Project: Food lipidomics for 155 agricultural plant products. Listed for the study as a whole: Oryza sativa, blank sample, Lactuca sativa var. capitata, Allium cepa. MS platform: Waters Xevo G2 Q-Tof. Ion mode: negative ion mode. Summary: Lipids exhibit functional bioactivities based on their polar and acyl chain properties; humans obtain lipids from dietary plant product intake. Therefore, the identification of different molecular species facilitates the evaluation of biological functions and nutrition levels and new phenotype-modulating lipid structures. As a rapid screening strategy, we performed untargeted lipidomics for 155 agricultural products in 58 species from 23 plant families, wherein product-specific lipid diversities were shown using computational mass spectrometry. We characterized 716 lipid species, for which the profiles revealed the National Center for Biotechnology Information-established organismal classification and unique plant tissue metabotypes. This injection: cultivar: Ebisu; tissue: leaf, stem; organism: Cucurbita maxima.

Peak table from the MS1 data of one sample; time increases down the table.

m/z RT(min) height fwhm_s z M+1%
673.468 6.53 3.3e2 5 - -
869.612 6.53 2.6e2 2 - -
187.942 6.53 2.3e2 3 - -
697.662 6.53 2.2e2 2 - -
974.619 6.54 3.0e2 4 - -
694.460 6.54 2.6e2 6 - -
549.523 6.54 2.5e2 1 - -
698.480 6.55 3.0e2 1 - -
545.499 6.55 6.5e2 2 - -
158.975 6.55 6.5e2 2 - -
758.678 6.55 2.4e2 2 - -
670.445 6.55 7.8e2 4 - -
767.413 6.55 3.0e2 3 - -
763.593 6.55 3.0e2 2 - -
533.494 6.55 2.9e2 2 - -
911.682 6.55 2.2e2 2 - -
1129.754 6.56 6.2e2 2 - -
1440.908 6.56 2.9e2 5 - -
199.803 6.56 5.7e2 1 - -
765.618 6.56 4.6e2 6 - -
144.879 6.56 3.7e2 2 - -
1417.931 6.56 3.6e2 5 - -
106.044 6.57 2.5e2 2 - -
937.538 6.57 5.6e2 3 - -
840.588 6.57 3.5e2 2 - -
731.645 6.58 4.8e2 3 - -
1057.783 6.58 3.4e2 3 - -
160.841 6.58 2.7e2 2 - -
174.954 6.58 2.3e2 3 - -
537.523 6.58 4.4e2 2 - -
1059.779 6.58 3.9e2 3 1 99
219.848 6.58 3.4e2 4 - -
877.685 6.58 2.9e2 1 - -
842.657 6.58 2.5e2 3 - -
162.840 6.58 2.2e2 2 - -
800.531 6.58 4.1e2 2 - -
324.714 6.58 2.5e2 2 - -
757.668 6.59 8.2e2 5 1 46
896.629 6.59 8.1e2 3 1 59
100.934 6.59 5.3e2 3 - -
697.481 6.59 4.5e2 2 - -
466.466 6.59 2.8e2 2 - -
733.647 6.59 2.7e2 2 - -
695.470 6.59 4.4e2 1 - -
1445.923 6.59 4.2e2 3 - -
588.505 6.59 3.8e2 3 - -
221.845 6.59 2.9e2 3 - -
767.402 6.59 2.2e2 2 - -
938.520 6.60 4.5e2 2 - -
1440.894 6.60 3.8e2 3 - -
139.010 6.60 2.1e2 3 - -
763.609 6.60 2.1e2 4 - -
694.441 6.61 3.7e2 2 - -
981.763 6.61 2.1e2 3 - -
617.557 6.61 3.4e2 2 - -
742.675 6.61 2.4e2 2 - -
880.668 6.61 2.2e2 4 - -
868.614 6.61 5.5e2 5 1 77
543.537 6.62 6.0e2 2 - -
1417.909 6.62 2.7e2 7 - -
840.572 6.62 3.0e2 4 - -
187.944 6.62 2.6e2 2 - -
1442.891 6.63 4.5e2 2 - -
199.809 6.63 3.5e2 3 - -
904.696 6.63 3.3e2 4 - -
144.880 6.63 2.9e2 2 - -
822.526 6.63 2.0e2 6 - -
542.530 6.63 7.8e2 6 - -
697.478 6.63 3.8e2 1 - -
533.500 6.64 7.9e2 3 - -
100.930 6.64 4.6e2 2 - -
1465.910 6.64 2.4e2 3 - -
879.666 6.64 5.6e2 4 - -
939.680 6.64 2.6e2 2 1 76
752.679 6.64 5.6e2 2 - -
670.446 6.64 4.7e2 2 - -
898.656 6.64 3.9e2 1 - -
905.685 6.64 3.2e2 5 - -
120.057 6.64 2.0e2 1 - -
938.538 6.65 7.4e2 3 - -
855.675 6.65 5.9e2 4 1 46
742.684 6.65 2.7e2 2 - -
162.840 6.65 2.0e2 2 - -
107.027 6.65 3.0e2 2 - -
772.657 6.65 2.1e2 3 - -
692.436 6.66 3.6e2 2 - -
144.882 6.66 3.1e2 6 - -
767.411 6.66 2.4e2 2 - -
926.701 6.67 3.5e2 1 - -
764.592 6.67 2.2e2 1 - -
938.520 6.67 4.9e2 3 - -
671.469 6.68 8.0e2 3 - -
673.476 6.68 3.6e2 6 - -
772.648 6.68 2.0e2 3 - -
923.682 6.68 2.0e2 2 - -
123.057 6.69 4.2e2 1 - -
142.883 6.69 3.5e2 9 - -
543.539 6.69 2.9e2 3 - -
182.834 6.69 2.9e2 3 - -
931.684 6.69 5.4e2 2 - -
869.603 6.69 4.2e2 3 - -
672.469 6.69 3.7e2 3 - -
320.716 6.69 3.5e2 5 - -
1000.616 6.69 2.1e2 3 - -
882.675 6.69 6.1e2 1 - -
695.470 6.69 5.7e2 3 - -
694.451 6.69 3.5e2 2 - -
1102.771 6.69 3.5e2 2 - -
255.825 6.69 2.3e2 2 - -
939.533 6.70 3.3e2 3 - -
841.576 6.70 2.0e2 2 - -
896.640 6.70 5.9e2 6 - -
768.408 6.70 2.9e2 2 - -
764.603 6.70 2.2e2 2 - -
533.497 6.71 4.6e2 4 - -
1446.959 6.71 3.6e2 3 - -
1439.927 6.71 2.5e2 2 - -
485.281 6.71 2.0e2 3 - -
1085.787 6.72 5.1e2 2 - -
940.706 6.72 2.2e2 4 - -
869.693 6.72 2.0e2 2 - -
951.507 6.73 3.8e2 2 - -
221.843 6.73 3.3e2 2 - -
1075.762 6.73 3.1e2 3 - -
899.644 6.73 2.1e2 3 - -
852.639 6.73 2.1e2 1 - -
848.604 6.73 6.8e2 5 - -
158.975 6.73 5.7e2 5 - -
219.848 6.73 4.8e2 6 - -
763.604 6.73 3.7e2 3 - -
978.652 6.73 2.2e2 3 - -
693.450 6.74 7.5e2 3 - -
849.600 6.74 5.9e2 2 - -
533.486 6.74 3.8e2 8 - -
144.878 6.74 3.5e2 2 - -
979.657 6.74 2.8e2 2 - -
1418.915 6.74 2.4e2 2 - -
199.804 6.74 5.2e2 3 - -
898.653 6.74 2.3e2 2 - -
868.675 6.74 6.4e2 3 - -
158.980 6.74 3.3e2 3 - -
485.288 6.74 3.1e2 2 - -
691.425 6.75 5.2e2 3 - -
897.648 6.75 4.0e2 5 - -
534.499 6.75 2.6e2 1 - -
124.049 6.76 2.4e2 4 - -
1440.884 6.76 2.2e2 3 - -
1441.896 6.76 5.2e2 3 - -
978.640 6.76 3.1e2 3 - -
997.758 6.76 2.1e2 1 - -
106.041 6.77 3.6e2 4 - -
869.682 6.77 4.3e2 4 - -
951.514 6.77 3.8e2 5 - -
322.720 6.77 3.3e2 4 - -
840.583 6.77 2.9e2 3 - -
221.842 6.77 3.9e2 2 - -
697.480 6.78 7.7e2 2 - -
322.713 6.78 3.7e2 3 - -
856.673 6.79 6.5e2 2 - -
1033.791 6.79 6.5e2 2 - -
100.935 6.79 5.3e2 3 - -
257.818 6.79 2.2e2 3 - -
896.642 6.79 6.3e2 7 - -
673.467 6.79 3.5e2 1 - -
318.717 6.79 2.9e2 2 - -
989.514 6.79 2.5e2 2 - -
485.281 6.79 2.3e2 4 - -
187.947 6.79 2.0e2 2 - -
937.531 6.80 7.4e2 3 - -
695.460 6.80 6.4e2 8 - -
693.442 6.80 6.4e2 2 1 36
563.539 6.80 4.2e2 2 - -
124.050 6.80 2.7e2 2 - -
160.838 6.80 2.5e2 1 - -
174.958 6.80 2.2e2 2 - -
533.500 6.81 4.4e2 2 - -
1439.921 6.81 2.9e2 2 - -
939.526 6.81 4.0e2 2 - -
869.615 6.81 3.4e2 2 - -
293.175 6.81 3.0e2 2 - -
722.682 6.81 2.4e2 3 - -
693.454 6.81 8.4e2 2 - -
199.809 6.81 5.6e2 5 - -
856.683 6.82 6.0e2 3 - -
219.843 6.82 4.8e2 4 - -
1442.931 6.82 4.3e2 4 - -
1420.943 6.82 3.0e2 3 - -
769.446 6.82 2.5e2 3 - -
670.457 6.82 5.6e2 3 - -
1444.958 6.83 7.0e2 2 - -
897.633 6.83 4.1e2 3 - -
199.803 6.83 4.0e2 2 - -
144.881 6.83 3.6e2 5 - -
551.541 6.83 8.0e2 1 - -
533.488 6.83 3.2e2 1 - -
123.057 6.84 5.3e2 3 - -
692.439 6.84 4.2e2 2 - -
1417.919 6.84 2.6e2 1 - -
800.544 6.84 3.4e2 6 - -
320.718 6.84 4.7e2 4 - -
1052.752 6.84 2.5e2 2 - -
673.486 6.84 2.1e2 2 - -
857.680 6.85 3.7e2 3 - -
157.929 6.85 3.3e2 3 - -
109.037 6.85 6.1e2 5 - -
672.474 6.86 6.5e2 3 - -
868.611 6.86 5.0e2 6 - -
110.044 6.86 3.0e2 2 - -
136.054 6.86 2.2e2 2 - -
755.446 6.86 2.0e2 3 - -
1446.937 6.86 7.6e2 1 - -
691.429 6.86 6.8e2 3 - -
1441.921 6.86 4.7e2 3 - -
938.543 6.86 3.9e2 4 - -
809.628 6.86 3.0e2 3 - -
694.454 6.86 2.5e2 4 - -
1062.782 6.86 2.5e2 2 - -
158.976 6.86 4.2e2 3 - -
764.605 6.86 2.7e2 2 1 37
763.614 6.87 4.2e2 4 - -
124.051 6.87 2.5e2 3 - -
1420.953 6.87 2.2e2 4 - -
845.702 6.88 5.0e2 4 - -
485.278 6.88 2.8e2 4 - -
322.717 6.89 4.1e2 4 - -
160.843 6.90 3.8e2 3 - -
106.040 6.91 6.6e2 3 - -
1446.963 6.91 5.6e2 4 - -
695.463 6.91 6.0e2 4 - -
881.686 6.91 4.1e2 6 - -
697.476 6.91 3.6e2 4 - -
767.420 6.91 2.6e2 3 - -
952.511 6.91 2.4e2 2 - -
137.030 6.92 2.2e2 2 - -
1445.953 6.92 7.0e2 10 - -
100.933 6.92 5.6e2 4 - -
672.481 6.92 5.4e2 5 - -
142.881 6.92 3.7e2 2 - -
939.545 6.92 3.3e2 4 - -
769.427 6.92 2.4e2 2 - -
791.426 6.92 2.4e2 2 - -
134.036 6.92 2.4e2 4 - -
137.011 6.92 2.3e2 2 - -
231.933 6.92 2.2e2 2 - -
895.694 6.93 3.1e2 1 - -
318.724 6.93 2.5e2 2 - -
142.884 6.93 2.8e2 4 - -
894.705 6.93 4.8e2 2 - -
320.722 6.93 2.0e2 3 - -
195.810 6.94 8.2e2 4 - -
845.723 6.94 5.3e2 2 - -
158.976 6.94 4.5e2 5 - -
1419.897 6.94 2.7e2 2 - -
162.842 6.94 2.0e2 2 - -
137.036 6.94 2.2e2 3 - -
767.429 6.95 2.7e2 4 - -
938.534 6.95 4.2e2 2 - -
672.471 6.95 3.9e2 6 - -
840.589 6.95 3.0e2 1 - -
221.844 6.95 2.5e2 2 - -
1443.920 6.96 3.9e2 4 - -
485.281 6.96 2.6e2 2 - -
883.692 6.97 8.2e2 3 - -
869.612 6.97 3.9e2 2 - -
865.610 6.97 3.6e2 2 - -
694.464 6.97 3.0e2 3 - -
938.549 6.98 3.8e2 3 1 93
913.721 6.98 3.3e2 1 - -
221.838 6.98 2.2e2 2 - -
980.675 6.99 2.4e2 2 - -
894.706 6.99 5.8e2 2 - -
695.472 6.99 3.6e2 2 - -
725.681 6.99 2.5e2 2 - -
577.556 6.99 4.6e2 3 - -
1445.939 7.00 5.2e2 3 - -
320.715 7.00 2.9e2 3 - -
840.590 7.00 2.6e2 2 - -
694.446 7.01 2.5e2 2 - -
697.488 7.01 4.3e2 2 - -
693.454 7.02 5.0e2 5 - -
938.524 7.02 4.1e2 2 - -
255.820 7.02 3.0e2 2 - -
793.620 7.02 7.5e2 3 - -
692.439 7.02 4.3e2 4 - -
1447.952 7.03 3.8e2 3 - -
789.400 7.03 2.9e2 2 - -
136.051 7.03 2.5e2 3 - -
1443.921 7.04 4.3e2 3 - -
697.471 7.04 3.4e2 2 - -
221.842 7.04 3.2e2 1 - -
896.636 7.04 5.6e2 3 - -
868.615 7.04 4.8e2 2 - -
897.653 7.04 4.5e2 2 - -
174.952 7.04 3.0e2 2 - -
124.051 7.04 2.5e2 3 - -
794.615 7.05 8.2e2 2 - -
144.882 7.05 3.5e2 4 - -
672.476 7.05 3.2e2 4 - -
158.976 7.05 2.9e2 3 - -
670.457 7.05 7.3e2 9 - -
672.460 7.05 5.1e2 4 - -
106.040 7.05 2.8e2 2 - -
615.537 7.05 2.6e2 2 - -
695.461 7.06 6.8e2 4 - -
144.879 7.06 5.1e2 3 - -
320.716 7.06 4.0e2 2 - -
916.736 7.06 2.4e2 2 - -
754.427 7.06 3.7e2 2 - -
951.514 7.06 3.2e2 2 - -
573.514 7.07 4.1e2 2 - -
1420.942 7.07 2.6e2 1 - -
694.453 7.07 3.6e2 1 - -
869.613 7.07 2.3e2 1 - -
938.556 7.07 5.4e2 2 - -
144.056 7.07 2.4e2 2 - -
573.537 7.07 2.0e2 2 - -
1037.797 7.08 4.3e2 4 - -
673.479 7.08 3.7e2 2 - -
1446.961 7.08 6.5e2 1 - -
1445.959 7.08 4.2e2 3 - -
1038.785 7.08 3.0e2 3 - -
767.424 7.09 3.1e2 4 - -
897.646 7.09 3.0e2 2 - -
123.057 7.09 3.0e2 4 - -
106.042 7.09 2.1e2 1 - -
915.728 7.09 4.1e2 4 - -
320.720 7.09 3.5e2 4 - -
158.973 7.09 2.7e2 3 - -
868.595 7.10 3.6e2 3 - -
142.882 7.10 3.5e2 3 - -
1443.918 7.10 3.1e2 4 - -
898.658 7.10 2.9e2 2 - -
255.819 7.10 3.5e2 1 - -
1441.903 7.10 2.2e2 4 - -
561.526 7.11 3.2e2 4 - -
670.449 7.11 7.1e2 3 - -
673.485 7.11 3.3e2 3 - -
733.452 7.11 2.3e2 2 - -
158.977 7.12 3.7e2 3 - -
800.554 7.12 2.6e2 1 - -
324.709 7.12 2.4e2 2 - -
937.531 7.12 7.4e2 2 - -
695.467 7.12 5.6e2 3 - -
869.611 7.12 3.1e2 2 - -
110.033 7.12 2.6e2 2 - -
221.843 7.12 3.2e2 1 - -
699.492 7.13 3.3e2 2 - -
1421.954 7.13 3.1e2 2 - -
1444.923 7.13 2.5e2 2 1 128
691.430 7.14 7.4e2 5 1 64
915.717 7.14 4.2e2 2 - -
1447.963 7.14 3.4e2 3 - -
182.838 7.14 2.7e2 2 - -
840.587 7.14 2.6e2 2 - -
896.646 7.14 6.6e2 5 - -
938.540 7.14 5.5e2 6 - -
692.446 7.14 4.6e2 3 - -
694.453 7.14 3.2e2 2 - -
221.840 7.15 3.0e2 3 - -
142.879 7.15 6.3e2 1 - -
697.495 7.15 5.6e2 3 - -
1443.939 7.15 2.7e2 3 - -
937.540 7.16 6.2e2 1 - -
144.881 7.16 4.7e2 4 - -
123.055 7.16 3.9e2 2 - -
767.403 7.16 3.3e2 2 - -
1448.959 7.16 2.9e2 6 - -
1442.916 7.16 2.0e2 2 - -
180.836 7.17 8.0e2 2 - -
672.469 7.17 7.4e2 1 - -
696.478 7.17 2.9e2 2 - -
151.052 7.17 2.3e2 1 - -
819.589 7.18 8.2e2 2 - -
162.840 7.18 2.4e2 10 - -
896.635 7.18 2.8e2 2 - -
110.042 7.18 2.5e2 2 - -
561.530 7.18 2.2e2 2 - -
320.716 7.19 4.8e2 5 - -
106.040 7.19 4.3e2 2 - -
322.717 7.19 4.0e2 9 - -
769.429 7.19 2.2e2 5 - -
673.477 7.19 4.0e2 2 - -
485.284 7.19 2.8e2 2 - -
134.035 7.19 2.5e2 2 - -
1398.968 7.19 4.4e2 1 - -
221.845 7.19 3.4e2 2 - -
158.972 7.19 2.8e2 2 - -
148.053 7.19 2.1e2 3 - -
670.457 7.20 7.8e2 3 - -
197.809 7.20 7.6e2 5 - -
199.806 7.20 5.6e2 2 - -
1063.813 7.20 3.0e2 3 - -
953.519 7.20 2.3e2 3 - -
1447.966 7.20 3.6e2 5 - -
820.586 7.20 3.4e2 3 - -
187.944 7.20 2.2e2 3 - -
144.884 7.21 4.8e2 3 - -
1443.932 7.21 3.9e2 2 - -
896.726 7.21 2.8e2 3 - -
840.584 7.21 2.3e2 2 - -
